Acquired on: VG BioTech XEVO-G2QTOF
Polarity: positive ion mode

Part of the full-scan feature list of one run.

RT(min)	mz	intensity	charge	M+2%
0.09	97.967	9.1e1	-	-
0.10	141.957	7.2e1	-	-
0.13	141.955	3.8e1	-	-
0.20	97.971	9.9e1	-	-
0.25	141.958	6.7e1	-	-
0.39	96.959	2.4e1	-	-
0.43	141.958	6.1e1	-	-
0.47	97.969	7.0e1	-	-
0.58	97.968	1.1e2	-	-
0.59	141.957	6.7e1	-	-
0.72	66.021	1.1e2	-	-
0.74	110.009	7.0e2	-	-
0.74	68.982	1.2e2	-	-
0.89	84.045	3.1e2	-	-
0.98	233.059	1.6e2	-	-
0.99	179.049	5.8e2	-	-
0.99	162.021	3.1e2	-	-
0.99	76.023	9.5e1	-	-
1.00	76.021	1.7e2	-	-
1.00	116.015	9.1e1	-	-
1.02	130.050	1.6e2	-	-
1.16	72.082	8.8e1	-	-
2.00	145.029	1.0e2	-	-
2.02	163.039	6.7e2	1	-
2.02	355.107	4.2e1	-	-
2.28	120.082	3.2e2	-	-
2.29	120.079	6.8e2	-	-
2.30	103.053	8.2e1	-	-
2.45	111.043	7.4e1	-	-
2.47	447.111	3.4e2	-	-
2.68	146.033	6.6e1	-	-
2.69	89.040	5.4e1	-	-
2.70	163.038	5.2e3	1	1
2.70	117.034	2.2e2	-	-
2.70	145.029	6.1e2	-	-
2.70	135.043	3.1e2	-	-
2.70	355.105	1.4e2	-	-
2.84	146.056	7.9e1	-	-
2.93	305.056	1.3e2	-	-
2.93	776.207	4.4e1	-	-
2.94	773.205	4.7e2	-	-
2.94	627.159	3.2e2	-	-
3.06	449.107	2.4e3	-	-
3.06	757.217	8.6e2	-	-
3.06	596.175	2.9e2	-	-
3.06	85.028	1.0e2	-	-
3.07	287.055	3.2e3	-	-
3.24	450.096	7.0e1	-	-
3.32	145.034	6.1e1	-	-
3.90	153.019	1.8e2	-	-
3.91	303.050	4.2e3	1	3
3.91	173.058	5.6e1	-	-
3.94	111.008	6.7e1	-	-
3.95	109.028	6.1e1	-	-
4.10	287.055	2.3e3	1	-
4.12	153.021	1.6e2	-	-
4.18	121.029	1.5e2	-	-
4.19	147.044	4.0e1	-	-
4.19	287.055	3.9e3	1	-
4.19	153.014	2.0e2	-	-
4.19	165.021	1.6e2	-	-
4.20	121.027	2.6e2	-	-
4.20	153.018	2.2e2	-	-
4.21	171.046	5.6e1	-	-
4.54	137.097	2.1e1	-	-
4.60	591.292	3.5e2	-	-
4.60	283.175	7.9e1	-	-
4.62	592.275	1.4e2	-	-
4.62	169.087	1.4e2	-	-
4.62	173.097	9.6e1	-	-
4.62	573.268	6.4e1	-	-
4.62	590.280	1.5e3	-	-
4.62	592.285	2.8e2	-	-
4.62	265.157	2.3e2	-	-
4.62	572.272	1.7e2	-	-
4.62	422.202	9.1e1	-	-
4.62	123.082	6.8e1	-	-
4.62	573.294	3.9e1	-	-
4.62	125.097	3.9e1	-	-
4.63	125.092	2.3e1	-	-
4.64	572.255	8.2e1	-	-
4.64	594.329	3.0e1	-	-
4.65	171.074	4.7e1	-	-
4.65	283.169	9.0e1	-	-
4.65	576.284	4.2e1	-	-
4.66	594.312	6.8e1	-	-
4.66	592.292	6.7e1	-	-
4.67	415.226	4.1e1	-	-
4.88	193.158	1.8e2	-	-
4.88	107.086	6.3e1	-	-
4.88	119.084	1.4e2	-	-
4.89	135.116	4.7e2	-	-
4.89	123.082	7.9e1	-	-
4.89	95.083	7.6e1	-	-
4.90	109.101	2.4e2	-	-
5.02	624.263	7.0e1	-	-
5.20	572.259	2.3e2	-	-
5.24	131.086	6.1e1	-	-
5.25	169.087	1.2e3	-	-
5.53	123.080	4.0e2	-	-
